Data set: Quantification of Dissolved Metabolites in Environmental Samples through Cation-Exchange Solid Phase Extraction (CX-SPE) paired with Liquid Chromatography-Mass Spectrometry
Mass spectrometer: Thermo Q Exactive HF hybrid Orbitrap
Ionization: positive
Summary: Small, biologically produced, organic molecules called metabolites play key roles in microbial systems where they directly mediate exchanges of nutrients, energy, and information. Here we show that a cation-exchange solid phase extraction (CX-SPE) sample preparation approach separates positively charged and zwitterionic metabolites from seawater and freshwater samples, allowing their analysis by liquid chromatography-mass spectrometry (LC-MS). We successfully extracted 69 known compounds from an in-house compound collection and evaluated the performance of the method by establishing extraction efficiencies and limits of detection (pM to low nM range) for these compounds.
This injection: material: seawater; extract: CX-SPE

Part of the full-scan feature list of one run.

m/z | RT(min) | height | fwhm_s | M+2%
159.138 | 0.06 | 1.2e5 | 5 | -
135.080 | 0.06 | 1.1e5 | 5 | -
135.117 | 0.06 | 1.0e5 | 5 | -
98.024 | 0.06 | 9.7e4 | 4 | -
137.133 | 0.06 | 9.6e4 | 5 | -
163.039 | 0.06 | 8.8e4 | 7 | -
125.060 | 0.06 | 6.6e4 | 5 | -
83.050 | 0.08 | 1.2e5 | 4 | -
121.032 | 0.08 | 1.0e5 | 4 | -
233.112 | 0.08 | 1.0e5 | 8 | -
213.861 | 0.08 | 1.0e5 | 5 | -
125.006 | 0.08 | 1.0e5 | 4 | -
186.186 | 0.08 | 9.9e4 | 6 | -
235.170 | 0.08 | 9.6e4 | 3 | -
113.097 | 0.08 | 8.8e4 | 5 | -
447.347 | 0.08 | 8.8e4 | 4 | -
71.086 | 0.08 | 8.4e4 | 4 | -
399.347 | 0.08 | 7.5e4 | 7 | -
103.039 | 0.08 | 7.1e4 | 4 | -
113.024 | 0.08 | 6.9e4 | 5 | -
76.040 | 0.08 | 6.6e4 | 4 | -
67.055 | 0.08 | 6.0e4 | 4 | -
112.040 | 0.08 | 6.0e4 | 4 | -
121.029 | 0.08 | 5.9e4 | 13 | -
69.034 | 0.08 | 5.1e4 | 4 | -
184.043 | 0.09 | 1.1e5 | 4 | -
129.091 | 0.09 | 1.0e5 | 4 | -
139.112 | 0.09 | 9.6e4 | 4 | -
127.112 | 0.09 | 9.0e4 | 4 | -
111.117 | 0.09 | 9.0e4 | 4 | -
153.127 | 0.09 | 9.0e4 | 4 | -
142.000 | 0.09 | 8.9e4 | 4 | -
104.050 | 0.09 | 7.9e4 | 5 | -
111.044 | 0.09 | 7.1e4 | 4 | -
117.091 | 0.09 | 6.8e4 | 4 | -
114.055 | 0.09 | 5.7e4 | 7 | -
114.074 | 0.09 | 5.1e4 | 4 | -
108.045 | 0.11 | 1.1e5 | 9 | -
115.051 | 0.11 | 1.0e5 | 6 | -
108.056 | 0.11 | 9.9e4 | 5 | -
71.061 | 0.11 | 9.7e4 | 13 | -
101.035 | 0.11 | 8.1e4 | 7 | -
128.107 | 0.11 | 6.7e4 | 6 | -
89.035 | 0.13 | 1.2e5 | 7 | -
144.138 | 0.13 | 1.1e5 | 10 | -
98.061 | 0.13 | 1.1e5 | 8 | -
116.071 | 0.13 | 9.7e4 | 7 | -
122.060 | 0.13 | 7.4e4 | 14 | -
128.071 | 0.13 | 5.7e4 | 10 | -
460.270 | 0.14 | 1.1e5 | 9 | -
380.174 | 0.14 | 1.0e5 | 10 | -
280.121 | 0.14 | 7.1e4 | 5 | -
381.110 | 0.14 | 6.8e4 | 5 | -
178.144 | 0.14 | 6.1e4 | 5 | -
130.134 | 0.14 | 5.9e4 | 8 | -
358.234 | 0.14 | 5.0e4 | 9 | -
449.265 | 0.14 | 4.6e4 | 6 | -
284.197 | 0.16 | 1.2e5 | 8 | -
336.181 | 0.16 | 1.1e5 | 60 | -
336.148 | 0.16 | 1.0e5 | 7 | -
398.125 | 0.16 | 8.1e4 | 12 | -
394.189 | 0.16 | 6.8e4 | 7 | -
533.351 | 0.16 | 6.0e4 | 7 | -
334.002 | 0.16 | 5.3e4 | 9 | -
340.348 | 0.16 | 3.1e4 | 11 | -
406.190 | 0.16 | 2.8e4 | 6 | -
282.030 | 0.17 | 6.1e4 | 75 | -
316.176 | 0.17 | 5.4e4 | 9 | -
252.138 | 0.17 | 5.0e4 | 20 | -
288.207 | 0.17 | 4.2e4 | 11 | -
75.996 | 0.17 | 3.6e4 | 16 | -
396.169 | 0.17 | 3.4e4 | 85 | -
210.113 | 0.17 | 3.3e4 | 75 | -
315.301 | 0.17 | 2.6e4 | 82 | -
214.127 | 0.19 | 4.2e4 | 97 | -
158.081 | 0.19 | 3.0e4 | 30 | -
325.226 | 0.19 | 2.7e4 | 8 | -
421.233 | 0.19 | 2.7e4 | 49 | -
101.060 | 0.19 | 2.6e4 | 48 | -
449.338 | 0.21 | 4.4e4 | 63 | -
300.195 | 0.21 | 2.9e4 | 19 | -
192.139 | 0.21 | 2.4e4 | 39 | -
280.170 | 0.21 | 2.4e4 | 14 | -
180.113 | 0.21 | 1.9e4 | 13 | -
442.275 | 0.22 | 6.2e4 | 27 | -
394.234 | 0.22 | 5.6e4 | 29 | -
288.290 | 0.22 | 5.1e4 | 59 | -
139.050 | 0.22 | 4.4e4 | 92 | -
101.080 | 0.22 | 3.5e4 | 45 | -
329.280 | 0.22 | 3.3e4 | 84 | -
170.118 | 0.22 | 2.9e4 | 77 | -
153.066 | 0.22 | 2.5e4 | 13 | -
179.118 | 0.22 | 1.8e4 | 8 | -
355.103 | 0.24 | 5.7e4 | 23 | -
336.326 | 0.24 | 5.1e4 | 19 | -
371.092 | 0.24 | 3.6e4 | 59 | -
126.077 | 0.24 | 3.5e4 | 12 | -
207.124 | 0.24 | 2.8e4 | 77 | -
134.097 | 0.25 | 3.8e4 | 46 | -
227.139 | 0.25 | 3.2e4 | 80 | -
